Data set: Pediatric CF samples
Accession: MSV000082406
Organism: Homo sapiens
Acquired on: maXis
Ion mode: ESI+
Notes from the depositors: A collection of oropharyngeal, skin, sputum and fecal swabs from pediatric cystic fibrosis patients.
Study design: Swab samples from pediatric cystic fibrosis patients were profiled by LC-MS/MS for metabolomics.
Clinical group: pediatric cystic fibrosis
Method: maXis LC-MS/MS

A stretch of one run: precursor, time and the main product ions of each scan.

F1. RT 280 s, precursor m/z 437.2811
mz;abundance
435.2748;953
435.2349;1000
373.1928;168
321.1697;229
300.0933;166
267.1033;182
265.0935;164
263.1162;185
262.1461;222
259.0875;155
253.1019;172
251.9546;190
239.0552;248
221.1172;283
199.0498;311
176.0478;182
173.0119;188
152.9922;254
151.0349;163
109.1029;187
103.0369;174
99.0417;192

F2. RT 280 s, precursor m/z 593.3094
mz;abundance
591.3021;38
537.3032;38
445.2671;33
383.0995;37
367.1371;95
366.1349;174
365.1347;1000
362.0697;31
352.2059;31
338.1037;44
337.1055;114
299.1890;38
279.1585;69
277.1761;58
251.1572;42
249.0741;33
243.0994;58
219.1342;41
204.0784;29
184.0719;42
153.0863;31
125.0990;35

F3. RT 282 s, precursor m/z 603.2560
mz;abundance
367.1353;44
366.1363;192
365.1345;1000
261.1080;196
243.0983;21

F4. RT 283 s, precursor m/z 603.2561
mz;abundance
369.1852;20
367.1428;20
366.1353;257
365.1342;1000
337.1023;28
261.1072;174
163.0745;25

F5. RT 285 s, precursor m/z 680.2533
mz;abundance
367.1363;22
366.1381;237
365.1344;1000
339.1095;31
338.1073;100
337.1035;413

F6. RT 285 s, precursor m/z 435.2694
mz;abundance
435.2716;1000
433.2182;136
419.2714;103
379.2128;81
377.2318;247
360.1707;78
339.2140;78
339.1267;85
330.0878;91
327.0587;81
251.0851;115
241.1046;77
215.0235;77
202.1051;86
189.1135;80
179.0338;72
177.0417;80
164.9535;80
137.0987;75
117.0726;115
107.0790;85
91.0558;69

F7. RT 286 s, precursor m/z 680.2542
mz;abundance
367.1506;30
366.1374;274
365.1346;1000
338.1081;104
337.1033;418

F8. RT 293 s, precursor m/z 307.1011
mz;abundance
269.9416;89
262.0941;90
239.0749;164
239.0522;93
236.0826;102
219.0510;111
215.0226;263
201.0447;119
200.0535;94
199.0419;1000
195.0762;111
184.0038;121
182.0356;81
181.0282;229
163.0215;229
157.0405;103
147.1202;83
145.0656;76
145.0083;98
109.0996;75
105.0354;90
102.9983;79

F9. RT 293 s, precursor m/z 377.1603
mz;abundance
314.1013;56
313.0937;273
297.0866;42
296.0842;44
295.0849;607
279.1150;66
277.0706;139
258.0995;1000
237.0432;41
233.0308;55
216.0234;66
215.0221;563
209.0639;83
206.0868;100
197.0832;381
197.0108;219
191.0579;98
179.0012;45
173.0475;76
163.0711;47
160.9917;92
105.0319;170

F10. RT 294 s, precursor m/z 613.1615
mz;abundance
567.1989;52
423.1937;50
416.0588;52
415.1241;59
395.0603;57
394.0537;212
393.0493;1000
377.1901;120
375.1752;84
375.1281;55
375.0390;469
373.2046;118
373.1625;67
373.0593;98
353.1067;51
323.0780;64
313.0977;126
295.0834;76
271.0117;74
261.1060;131
181.0482;59
100.0874;55

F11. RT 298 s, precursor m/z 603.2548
mz;abundance
369.2003;25
367.1413;23
366.1387;279
365.1340;1000
337.1043;23
262.1095;45
261.1088;264
259.0928;37

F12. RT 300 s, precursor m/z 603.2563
mz;abundance
443.2011;33
367.1399;69
366.1360;211
365.2367;24
365.1347;1000
293.1704;29
291.1560;32
263.1552;20
262.1082;68
261.1094;209
259.0948;77
215.0217;28
149.1289;23

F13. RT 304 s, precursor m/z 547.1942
mz;abundance
545.3382;27
407.1005;29
407.0630;25
365.1590;31
361.1674;24
339.1123;61
338.1053;231
337.1038;1000
335.1790;43
315.0365;26
306.9629;29
306.0865;37
290.0766;24
261.1098;43
235.1434;25
234.0809;26
233.0776;179
232.0216;28
228.0785;27
181.0486;32
137.0572;27
104.1059;24

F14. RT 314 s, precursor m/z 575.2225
mz;abundance
573.2756;22
366.1332;59
365.2029;20
365.1344;403
339.1156;24
338.1068;226
337.1028;1000
263.1591;26
263.1223;22
262.1096;115
261.1094;506
233.0793;44
200.0894;22
133.1019;23

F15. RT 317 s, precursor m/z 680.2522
mz;abundance
367.1367;45
366.1382;231
365.1346;1000
338.1076;92
337.1033;428

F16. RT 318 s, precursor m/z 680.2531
mz;abundance
367.1413;23
366.1374;261
365.1343;1000
339.1142;21
338.1089;75
337.1037;467

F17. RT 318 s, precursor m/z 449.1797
mz;abundance
449.1772;1000
447.3073;77
447.2677;167
403.0286;61
389.0273;61
353.0684;69
333.0930;446
332.1623;60
300.1116;73
285.0662;88
256.9728;80
247.0947;97
234.8833;62
215.0309;74
209.0797;80
187.1429;73
167.0899;75
153.0618;77
151.9956;66
109.0836;72
105.0716;72
97.0989;63

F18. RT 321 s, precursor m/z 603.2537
mz;abundance
509.1673;35
436.3570;36
401.2124;46
380.1877;34
366.1325;250
365.1344;1000
363.2072;37
351.2052;36
350.1372;31
337.0990;147
333.0974;38
329.1325;39
300.0850;44
261.1068;127
247.1377;32
239.1447;32
219.1343;39
199.1506;37
184.0386;35
154.9364;39
151.1482;34
85.0684;37

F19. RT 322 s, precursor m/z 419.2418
mz;abundance
419.2419;1000
417.2550;77
417.2239;68
349.1580;50
342.0399;80
326.2049;57
311.1897;58
295.0845;52
255.0575;70
243.0985;77
242.0602;61
241.0937;92
223.0225;58
209.1125;57
202.0237;56
201.1584;50
180.9875;51
176.0244;66
157.0657;57
153.0884;52
151.0815;62
97.0658;66

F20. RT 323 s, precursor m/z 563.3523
mz;abundance
563.3541;1000
561.3528;450
545.3516;106
449.1765;91
373.2279;93
365.1364;173
359.2480;91
343.1876;105
341.1687;96
337.1086;525
325.2120;90
319.0886;126
267.1085;113
262.1089;114
261.1075;105
251.1282;194
251.0887;97
249.1405;102
233.0794;94
211.0678;88
181.0568;115
177.0173;100

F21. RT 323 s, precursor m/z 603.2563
mz;abundance
601.3707;50
547.3585;52
529.2665;48
458.1073;64
408.2270;53
367.1696;51
366.1423;221
365.1992;48
365.1367;1000
353.2299;49
338.1117;57
337.0991;178
262.1099;47
261.1142;285
256.7386;47
249.1566;58
241.0773;55
237.1888;64
232.1142;48
209.1193;110
175.1080;77
105.0312;103

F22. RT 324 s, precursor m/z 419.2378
mz;abundance
419.2385;1000
417.2538;53
381.1947;48
375.2549;55
361.2383;53
359.2201;57
323.1125;60
289.1488;49
259.1808;48
253.0962;52
239.9876;51
235.0549;56
229.1425;114
223.1512;72
213.0948;60
210.0987;53
159.1222;49
139.0804;52
122.0362;52
100.0290;48
96.0887;53
95.0909;52

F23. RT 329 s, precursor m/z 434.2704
mz;abundance
431.2144;631
413.2817;462
365.1340;478
303.0642;581
301.1555;544
298.1971;609
280.0716;571
275.1295;451
270.1776;484
245.1365;636
229.1523;831
227.1227;462
189.1116;891
187.0733;462
185.1371;641
173.1217;614
161.1364;565
149.0573;701
126.0988;456
125.0959;1000
116.0580;456
109.1004;451

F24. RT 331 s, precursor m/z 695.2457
mz;abundance
693.3315;26
381.1003;38
372.1931;21
367.1413;28
366.1427;147
365.1346;883
354.1012;98
353.0974;1000
337.1058;151
243.1028;21
161.1301;23

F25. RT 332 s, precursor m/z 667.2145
mz;abundance
609.2507;42
549.2328;39
355.1016;32
354.1034;150
353.0981;1000
338.1082;112
337.1033;458

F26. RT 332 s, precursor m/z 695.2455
mz;abundance
693.3932;35
616.6727;35
563.2762;38
449.9401;35
416.2252;34
381.1001;52
366.1964;32
366.1401;130
365.2000;33
365.1336;1000
354.1004;165
353.1002;808
352.1225;34
351.2581;40
339.1967;33
337.1086;117
267.1564;33
267.1176;41
211.0803;32
181.0478;32
164.0791;38
107.0856;36

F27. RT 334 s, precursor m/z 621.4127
mz;abundance
621.4157;1000
619.3785;148
619.3348;75
596.9237;61
445.0303;58
406.0362;58
381.1427;61
366.1394;70
365.1337;147
338.1034;84
337.1021;157
311.1420;72
307.1841;173
307.1173;113
294.1506;75
277.1718;69
271.0822;60
210.1372;66
187.0932;66
149.0943;62
143.0605;58
105.0708;63

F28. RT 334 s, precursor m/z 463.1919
mz;abundance
463.1902;1000
461.2455;112
419.2952;65
373.1606;79
348.1043;111
347.1100;379
328.2419;71
324.0549;71
321.1688;62
315.1472;60
303.1432;60
285.1209;58
267.1498;94
251.1571;84
233.0756;211
227.0739;81
217.0411;62
209.1233;64
147.0830;74
141.0032;67
129.0714;85
119.0817;59

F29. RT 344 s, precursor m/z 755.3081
mz;abundance
755.3124;1000
753.3591;44
696.2860;124
695.2885;307
636.2798;100
635.2682;119
542.3446;46
515.2273;54
475.2104;39
457.0400;43
445.2346;70
433.2575;41
337.1047;95
327.1075;42
313.1752;120
302.8307;43
253.1572;67
247.1303;52
235.1531;41
225.1106;41
207.1103;43
131.0865;40

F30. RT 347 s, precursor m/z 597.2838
mz;abundance
597.2854;1000
595.3206;168
581.2372;78
423.1987;120
420.1359;86
410.1684;100
409.1701;126
385.1720;100
385.1002;100
382.0598;89
365.1381;165
353.2036;85
351.2000;104
338.2688;79
337.1036;282
320.9209;78
281.1605;90
245.0911;79
227.1264;111
183.1163;87
176.1152;79
129.0902;78

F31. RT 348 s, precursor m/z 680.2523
mz;abundance
367.1407;35
366.1377;203
365.1345;1000
338.1056;98
337.1031;477

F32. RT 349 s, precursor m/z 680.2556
mz;abundance
367.1392;36
366.1368;207
365.1340;1000
338.1065;94
337.1034;509

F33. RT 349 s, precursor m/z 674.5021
mz;abundance
417.0728;100
402.1219;116
381.0371;108
375.0612;106
366.1372;103
365.1372;1000
359.1443;148
350.1407;108
343.2478;126
338.0994;166
337.1035;718
335.1866;136
333.1996;175
317.1835;103
277.1044;137
257.1971;130
191.1033;134
169.0282;99
163.0748;648
149.0610;534
133.0892;126
105.0348;150

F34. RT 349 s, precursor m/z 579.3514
mz;abundance
577.3547;111
577.3161;134
543.3126;156
525.3020;122
435.2474;135
387.2300;141
379.2014;110
373.2269;135
366.1376;164
364.2108;101
338.1125;202
337.1002;1000
267.1571;368
263.1235;103
245.1347;222
227.1260;168
213.1141;365
189.1091;242
175.0959;108
157.1050;108
125.0943;192
119.0684;104

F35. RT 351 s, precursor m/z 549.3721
mz;abundance
549.3757;228
547.4257;23
547.3691;162
502.2307;22
451.3104;23
416.1684;20
367.1590;22
339.1142;35
338.1037;251
337.1018;1000
319.1597;20
235.0831;21
234.0881;29
233.0782;102
227.0609;21
177.0508;21
151.1112;29

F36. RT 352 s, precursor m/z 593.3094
mz;abundance
591.3918;202
535.2912;108
414.2150;106
369.2244;113
366.1399;147
365.1325;234
351.1734;100
337.1059;1000
335.0845;83
334.1729;82
318.1767;101
308.1512;95
281.1715;121
279.1920;326
279.1525;454
277.1802;250
228.1327;87
228.0833;79
227.1301;112
209.1135;113
201.1111;87
137.9872;81

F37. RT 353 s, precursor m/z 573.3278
mz;abundance
571.3242;95
570.3237;36
545.0169;40
413.2273;45
383.1496;35
367.1385;46
366.1384;130
365.1352;550
339.1113;39
338.1039;111
337.1017;1000
291.1953;37
262.1093;92
261.1087;673
234.0799;36
233.0780;56
228.0901;33
227.1271;46
189.1217;35
187.0926;57
161.1340;34
151.0743;70

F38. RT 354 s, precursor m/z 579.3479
mz;abundance
579.3531;145
577.3201;130
550.9777;96
503.2674;88
437.2714;110
419.2372;121
366.1418;132
365.1363;258
338.1058;414
337.1023;1000
290.2349;99
267.1587;272
265.1219;109
262.1166;88
261.1059;199
229.1217;102
227.1233;261
191.1405;95
191.1149;96
187.1061;86
177.0927;95
116.1118;85

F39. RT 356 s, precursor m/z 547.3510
mz;abundance
547.3591;197
545.3347;69
346.2422;22
339.1093;28
338.1070;172
337.1027;1000
321.1967;20
307.0991;31
233.0774;162
125.0964;32
107.0861;28

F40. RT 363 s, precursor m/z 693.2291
mz;abundance
691.4366;50
689.4407;52
381.1222;96
380.1672;53
380.1194;64
379.1139;247
377.2278;44
365.1353;335
351.0976;52
349.2316;58
349.1925;53
347.1429;46
338.1096;295
337.1039;1000
287.0749;46
250.1136;63
227.1611;45
185.0733;54
175.1472;44
149.0591;46
109.1012;47
105.0262;52

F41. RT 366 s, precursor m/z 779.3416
mz;abundance
759.3824;41
566.7758;35
537.1650;48
528.1760;34
468.2495;35
464.2415;32
464.1363;35
455.2117;40
439.2020;41
438.1986;235
437.1927;1000
416.2346;35
394.9639;38
365.1314;118
313.2180;36
276.2004;42
247.0923;32
231.1557;34
217.0440;32
181.0421;42
177.1102;54
147.0530;34

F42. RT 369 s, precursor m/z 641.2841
mz;abundance
641.2786;1000
639.3424;151
581.2563;87
521.2376;96
472.1825;169
471.1868;557
454.1810;145
453.1786;746
451.2345;90
415.1613;156
365.1317;140
337.0996;187
331.1821;173
329.2327;99
326.1953;95
325.2008;198
301.0950;103
263.0847;96
245.0687;150
227.1250;562
227.0615;88
199.1456;91

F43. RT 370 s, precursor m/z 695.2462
mz;abundance
383.1343;23
382.1333;263
381.1296;1000
365.1331;33
338.1049;64
337.1031;280
335.2114;24

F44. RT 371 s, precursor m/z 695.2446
mz;abundance
509.1997;25
383.1362;35
382.1382;190
381.1897;22
381.1296;1000
338.1068;57
337.0997;210
164.9159;22

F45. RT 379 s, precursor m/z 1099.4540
mz;abundance
1099.4537;1000
1097.6511;66
1040.4293;95
1022.5054;67
1004.0067;76
958.4993;69
911.1831;66
820.7612;87
813.2981;86
782.9656;71
692.2496;71
610.7371;77
507.3028;75
429.2985;67
416.8104;71
410.2661;65
385.1713;67
365.1301;122
337.1026;541
337.0379;77
251.1271;82
234.0838;77

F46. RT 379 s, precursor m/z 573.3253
mz;abundance
555.3083;42
402.2184;41
385.2368;33
365.1400;103
355.2190;37
338.1044;246
337.1024;1000
275.2064;35
261.1805;33
261.1090;499
238.1411;35
233.0875;36
227.1289;148
223.1435;37
189.1154;85
171.0997;40
157.0878;46
149.0576;55
142.9423;42
125.0943;83
109.1036;46
95.0851;46

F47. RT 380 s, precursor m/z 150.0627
mz;abundance
150.0608;35
134.0980;30
106.0381;132
105.0649;54
105.0338;1000
92.0485;32
78.0406;42
77.0366;319

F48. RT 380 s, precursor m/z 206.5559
mz;abundance
202.0144;345
199.0408;68
198.0141;104
197.0108;604
188.0762;36
183.9858;31
181.0329;40
178.9990;182
173.0564;38
168.9782;43
165.9979;55
163.0249;30
160.9901;223
159.0614;58
148.0878;42
147.9885;36
137.0603;51
123.0742;43
112.9698;42
106.0377;106
105.0340;1000
97.0130;41

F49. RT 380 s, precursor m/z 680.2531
mz;abundance
367.1436;22
366.1382;189
365.1910;22
365.1341;1000
338.1061;94
337.1038;460

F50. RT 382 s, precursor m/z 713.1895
mz;abundance
418.0876;149
417.0832;606
411.0607;48
403.0623;22
401.0823;34
400.0787;234
399.1834;21
399.0728;1000
390.0897;27
389.0866;25
371.0773;58
357.2448;26
338.1030;21
337.1034;55
285.0669;36
149.0591;79

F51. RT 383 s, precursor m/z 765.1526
mz;abundance
669.3232;32
471.0476;50
470.0495;160
469.0464;1000
453.1765;22
452.0381;55
451.0353;317
389.0919;36
371.0841;27
337.1023;46

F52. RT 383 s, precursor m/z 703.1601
mz;abundance
701.3792;42
425.0630;43
410.0602;44
409.0528;335
408.0589;205
407.0555;1000
393.2597;25
391.0459;50
390.0505;122
389.0439;308
387.2022;22
385.0971;37
371.0768;63
337.0999;35
285.0658;37
267.0489;55
179.0009;26
163.0725;21
150.0643;20
149.0591;39

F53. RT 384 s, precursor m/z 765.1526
mz;abundance
472.0450;23
471.0489;50
470.0486;197
469.0456;1000
453.0401;34
452.0387;65
451.0372;349
448.9963;28
389.0923;30
371.0762;31
345.0647;22
338.1080;27
337.1045;85
149.0587;28

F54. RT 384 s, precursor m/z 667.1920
mz;abundance
665.4480;105
417.0989;44
408.1968;32
399.0764;45
391.2323;136
374.2157;37
373.2245;281
369.1942;54
355.2853;55
355.2155;92
355.0807;74
354.0795;155
353.1945;41
353.0771;1000
352.1273;76
351.2094;32
351.1750;50
351.1182;336
338.1109;41
337.1025;443
334.0911;60
149.0606;56

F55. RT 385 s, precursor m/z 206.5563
mz;abundance
202.0152;211
200.9976;34
199.0504;80
197.0097;469
194.0491;41
186.0104;40
184.0020;102
178.9992;529
165.9910;100
161.9895;35
160.9905;343
147.9788;52
136.9184;39
127.0702;41
121.0751;35
117.0017;65
109.0661;38
106.0366;80
105.0331;1000
102.9963;41
83.0598;31
77.0397;213

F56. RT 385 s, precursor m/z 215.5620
mz;abundance
207.0462;54
202.0118;152
197.0119;648
186.0975;43
184.0295;53
184.0042;40
180.0050;55
179.0020;605
160.9905;567
151.1211;80
148.9817;48
142.9827;42
133.0362;78
126.9917;64
114.0891;68
109.0250;65
106.0382;43
105.0329;1000
77.0410;178

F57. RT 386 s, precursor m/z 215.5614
mz;abundance
210.9889;41
205.8208;67
202.0163;51
198.0517;34
197.1105;31
197.0109;625
195.0082;39
193.0023;54
184.0015;255
183.1728;34
183.0302;34
180.0066;42
179.0000;350
164.9809;37
160.9898;262
148.9793;41
147.9832;67
131.9752;38
105.0336;1000
77.0381;57

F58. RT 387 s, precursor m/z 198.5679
mz;abundance
197.0078;138
182.0310;529
181.0345;1000
179.0457;166
179.0041;159
165.0228;249
164.0281;197
163.0266;392
160.9945;170
153.0838;186
145.0992;170
138.0424;186
128.0612;197
123.1181;272
116.9990;184
106.0381;134
105.0338;991
103.0212;204

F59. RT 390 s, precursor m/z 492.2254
mz;abundance
490.3431;37
489.3392;114
476.1085;24
475.1042;155
389.0895;28
371.0815;54
336.0900;31
335.1645;25
335.1000;105
334.0949;1000
326.1645;27
273.0700;20
149.0595;242
105.0344;48

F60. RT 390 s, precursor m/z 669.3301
mz;abundance
669.3326;295
399.0699;58
392.2400;201
391.2341;608
374.2300;161
373.2242;1000
372.2127;48
371.2189;47
357.2551;50
357.1867;51
356.2153;151
355.2783;50
355.2146;340
354.0803;69
353.2215;54
353.0781;431
351.1847;45
338.1053;100
337.1051;142
261.1039;59
163.0766;72
149.0603;60

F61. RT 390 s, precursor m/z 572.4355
mz;abundance
570.3730;37
569.2020;52
420.1365;46
401.2072;44
365.1321;134
338.1074;67
337.1036;1000
313.2706;59
305.1701;37
273.2390;66
262.1079;62
261.1077;468
229.2233;40
227.1245;90
154.0901;37
149.0591;191
133.0848;53
130.0826;34
109.0542;34
99.0794;35
97.1019;61
95.0524;36

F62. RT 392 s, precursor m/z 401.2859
mz;abundance
401.2845;1000
388.1643;35
387.1664;43
373.2218;39
332.1237;30
317.1601;33
306.1613;30
303.1723;33
292.2991;41
273.1224;43
253.1325;32
226.1226;35
215.0184;102
210.0454;29
188.9816;33
185.0944;32
179.0730;32
149.0572;46
137.0474;30
119.0897;42
105.0330;60
87.0152;42

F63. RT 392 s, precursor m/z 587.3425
mz;abundance
569.3249;287
415.2253;171
400.2343;98
399.2378;1000
397.2249;528
382.2284;127
381.2272;279
338.1056;135
337.1014;302
261.1105;103
245.1406;105
228.1296;110
227.1293;696
221.1440;112
189.1127;276
171.1037;184
153.0912;159
149.0585;187
125.0943;208
109.0952;106
108.0888;126
95.0824;97
